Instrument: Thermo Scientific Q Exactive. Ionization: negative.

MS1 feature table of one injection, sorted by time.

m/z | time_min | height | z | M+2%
321.155 | 1.91 | 4.2e4 | - | -
241.217 | 1.91 | 4.2e4 | - | -
387.202 | 1.91 | 3.7e4 | - | -
165.056 | 1.91 | 3.5e4 | - | -
173.004 | 1.91 | 3.3e4 | - | -
582.377 | 1.92 | 3.6e5 | 1 | -
347.153 | 1.92 | 3.2e5 | - | -
602.346 | 1.92 | 3.1e5 | 1 | -
334.056 | 1.92 | 2.5e5 | - | -
259.119 | 1.92 | 2.5e5 | - | -
558.333 | 1.92 | 2.5e5 | 1 | -
578.302 | 1.92 | 2.3e5 | - | -
339.145 | 1.92 | 2.2e5 | - | -
319.176 | 1.92 | 2.1e5 | - | -
356.104 | 1.92 | 2.0e5 | - | -
480.309 | 1.92 | 1.9e5 | - | -
317.161 | 1.92 | 1.9e5 | - | -
215.092 | 1.92 | 1.9e5 | - | -
213.150 | 1.92 | 1.8e5 | - | -
578.346 | 1.92 | 1.7e5 | - | -
187.097 | 1.92 | 1.6e5 | - | -
236.033 | 1.92 | 1.3e5 | - | -
147.066 | 1.92 | 1.3e5 | - | -
554.302 | 1.92 | 1.2e5 | - | -
333.192 | 1.92 | 1.2e5 | - | -
452.278 | 1.92 | 1.1e5 | - | -
351.166 | 1.92 | 1.1e5 | - | -
619.289 | 1.92 | 1.1e5 | - | -
163.076 | 1.92 | 1.0e5 | - | -
599.320 | 1.92 | 1.0e5 | - | -
335.171 | 1.92 | 1.0e5 | - | -
229.108 | 1.92 | 9.9e4 | - | -
184.098 | 1.92 | 9.9e4 | - | -
580.362 | 1.92 | 9.7e4 | - | -
307.140 | 1.92 | 9.7e4 | - | -
159.030 | 1.92 | 9.6e4 | - | -
277.129 | 1.92 | 9.2e4 | - | -
365.182 | 1.92 | 9.0e4 | - | -
172.098 | 1.92 | 8.3e4 | - | -
140.964 | 1.92 | 8.0e4 | - | -
172.062 | 1.92 | 7.6e4 | - | -
243.124 | 1.92 | 7.5e4 | - | -
375.202 | 1.92 | 7.3e4 | - | -
129.092 | 1.92 | 7.1e4 | - | -
541.149 | 1.92 | 6.7e4 | - | -
287.150 | 1.92 | 6.7e4 | - | -
231.087 | 1.92 | 6.6e4 | - | -
595.289 | 1.92 | 6.5e4 | - | -
227.129 | 1.92 | 5.7e4 | - | -
319.140 | 1.92 | 5.4e4 | - | -
291.145 | 1.92 | 5.3e4 | - | -
361.187 | 1.92 | 5.1e4 | - | -
436.246 | 1.92 | 4.8e4 | - | -
138.876 | 1.92 | 4.6e4 | - | -
136.878 | 1.92 | 4.5e4 | - | -
199.061 | 1.92 | 4.1e4 | - | -
154.051 | 1.92 | 4.0e4 | - | -
121.072 | 1.92 | 3.9e4 | - | -
153.092 | 1.92 | 3.9e4 | - | -
187.134 | 1.92 | 3.8e4 | - | -
349.187 | 1.92 | 3.6e4 | - | -
163.840 | 1.93 | 2.8e5 | - | -
166.835 | 1.93 | 2.3e5 | - | -
98.967 | 1.93 | 2.1e5 | - | -
164.838 | 1.93 | 1.8e5 | - | -
305.161 | 1.93 | 1.8e5 | - | -
264.008 | 1.93 | 7.4e4 | - | -
79.957 | 1.93 | 5.4e4 | - | -
173.829 | 1.93 | 5.0e4 | - | -
131.014 | 1.93 | 4.1e4 | - | -
161.045 | 1.93 | 3.8e4 | - | -
136.991 | 1.93 | 3.7e4 | - | -
171.832 | 1.94 | 1.4e5 | - | -
141.071 | 1.94 | 8.9e4 | - | -
168.832 | 1.94 | 8.3e4 | - | -
114.926 | 1.94 | 3.4e4 | - | -
166.835 | 1.95 | 1.7e5 | - | -
122.037 | 1.95 | 6.3e4 | - | -
194.906 | 1.95 | 4.4e4 | - | -
120.987 | 1.95 | 4.0e4 | - | -
167.035 | 1.95 | 3.4e4 | - | -
192.067 | 1.96 | 2.6e5 | 1 | -
216.981 | 1.96 | 2.4e5 | - | -
155.866 | 1.96 | 1.2e5 | - | -
185.072 | 1.96 | 7.2e4 | - | -
234.976 | 1.96 | 4.6e4 | - | -
178.859 | 1.96 | 4.5e4 | - | -
218.006 | 1.96 | 3.7e4 | - | -
201.802 | 1.97 | 1.8e5 | - | -
153.869 | 1.97 | 1.8e5 | - | -
141.070 | 1.97 | 1.3e5 | - | -
156.866 | 1.98 | 3.7e4 | - | -
155.911 | 1.99 | 3.3e5 | 1 | 79
182.930 | 1.99 | 1.8e5 | 1 | 42
140.963 | 1.99 | 1.3e5 | - | -
267.054 | 1.99 | 6.9e4 | - | -
159.905 | 1.99 | 4.9e4 | - | -
223.020 | 1.99 | 4.6e4 | - | -
177.860 | 1.99 | 4.2e4 | - | -
174.861 | 1.99 | 3.9e4 | - | -
175.965 | 1.99 | 3.3e4 | - | -
201.025 | 2.00 | 2.6e5 | 1 | -
180.859 | 2.00 | 6.9e4 | - | -
119.017 | 2.00 | 6.2e4 | - | -
132.946 | 2.01 | 4.2e4 | - | -
125.899 | 2.03 | 1.1e5 | - | -
203.023 | 2.03 | 3.6e4 | - | -
161.842 | 2.03 | 3.4e4 | - | -
178.051 | 2.04 | 3.0e5 | - | -
125.900 | 2.04 | 1.7e5 | - | -
127.897 | 2.04 | 6.1e4 | - | -
199.964 | 2.04 | 4.0e4 | - | -
78.959 | 2.04 | 3.2e4 | - | -
146.028 | 2.15 | 4.3e4 | - | -
170.997 | 2.16 | 2.1e5 | - | -
90.019 | 2.16 | 8.1e4 | - | -
170.911 | 2.16 | 3.5e4 | - | -
140.964 | 2.17 | 5.3e4 | - | -
208.061 | 2.19 | 6.2e4 | - | -
166.018 | 2.22 | 1.3e5 | - | -
110.899 | 2.31 | 5.2e4 | - | -
182.002 | 2.34 | 5.7e4 | - | -
302.928 | 2.34 | 5.4e4 | - | -
490.489 | 2.34 | 3.7e4 | - | -
464.986 | 2.35 | 8.0e4 | - | -
200.931 | 2.35 | 6.5e4 | - | -
222.010 | 2.35 | 5.0e4 | - | -
498.990 | 2.35 | 5.0e4 | - | -
178.950 | 2.35 | 4.7e4 | - | -
237.003 | 2.35 | 4.5e4 | - | -
176.952 | 2.35 | 3.9e4 | - | -
224.007 | 2.36 | 7.0e4 | - | -
498.324 | 2.36 | 5.3e4 | - | -
463.988 | 2.36 | 5.0e4 | - | -
358.980 | 2.36 | 4.6e4 | - | -
382.486 | 2.36 | 3.3e4 | - | -
489.491 | 2.36 | 3.2e4 | - | -
248.979 | 2.37 | 1.5e5 | - | -
301.983 | 2.37 | 1.4e5 | - | -
356.983 | 2.37 | 1.4e5 | - | -
331.480 | 2.37 | 1.3e5 | - | -
303.980 | 2.37 | 1.2e5 | - | -
349.996 | 2.37 | 3.5e4 | - | -
383.484 | 2.37 | 3.3e4 | - | -
74.940 | 2.38 | 2.4e5 | - | -
108.920 | 2.38 | 1.4e5 | - | -
100.040 | 2.38 | 9.1e4 | - | -
127.944 | 2.38 | 8.5e4 | - | -
110.917 | 2.38 | 4.9e4 | - | -
125.946 | 2.39 | 2.8e5 | - | -
106.923 | 2.39 | 1.5e5 | - | -
327.486 | 2.39 | 1.4e5 | - | -
355.984 | 2.39 | 1.4e5 | - | -
116.004 | 2.39 | 1.1e5 | - | -
357.981 | 2.39 | 8.1e4 | - | -
171.004 | 2.39 | 5.4e4 | - | -
226.005 | 2.39 | 3.5e4 | - | -
350.995 | 2.39 | 3.5e4 | - | -
496.993 | 2.39 | 3.1e4 | - | -
329.483 | 2.40 | 2.9e5 | - | -
123.949 | 2.40 | 2.8e5 | - | -
328.484 | 2.40 | 2.8e5 | - | -
330.481 | 2.40 | 2.4e5 | - | -
199.970 | 2.40 | 1.8e5 | - | -
354.986 | 2.40 | 1.3e5 | - | -
462.989 | 2.40 | 1.1e5 | - | -
250.976 | 2.40 | 1.1e5 | - | -
460.992 | 2.40 | 7.5e4 | - | -
332.478 | 2.40 | 6.0e4 | - | -
409.986 | 2.40 | 5.4e4 | 1 | 51
169.007 | 2.40 | 5.4e4 | - | -
499.656 | 2.40 | 4.5e4 | - | -
500.322 | 2.40 | 4.4e4 | - | -
353.987 | 2.40 | 4.3e4 | - | -
497.659 | 2.40 | 4.2e4 | - | -
515.992 | 2.40 | 3.9e4 | - | -
694.666 | 2.40 | 3.7e4 | - | -
252.973 | 2.40 | 3.6e4 | - | -
235.006 | 2.40 | 3.5e4 | - | -
428.319 | 2.40 | 3.3e4 | - | -
302.981 | 2.40 | 3.3e4 | - | -
517.989 | 2.40 | 3.2e4 | - | -
91.967 | 2.41 | 9.7e4 | - | -
299.985 | 2.41 | 6.1e4 | - | -
183.999 | 2.41 | 6.0e4 | - | -
305.977 | 2.41 | 4.6e4 | - | -
461.991 | 2.41 | 4.1e4 | - | -
407.989 | 2.41 | 3.6e4 | - | -
102.020 | 2.42 | 1.1e5 | - | -
246.982 | 2.42 | 9.3e4 | - | -
118.001 | 2.42 | 8.0e4 | - | -
694.000 | 2.42 | 3.2e4 | - | -
198.934 | 2.44 | 4.7e4 | - | -
144.030 | 2.48 | 2.0e5 | - | -
108.029 | 2.48 | 1.6e5 | - | -
242.961 | 2.48 | 9.1e4 | - | -
108.902 | 2.48 | 8.5e4 | - | -
148.864 | 2.48 | 3.7e4 | - | -
96.922 | 2.49 | 2.3e5 | - | -
102.020 | 2.49 | 1.2e5 | - | -
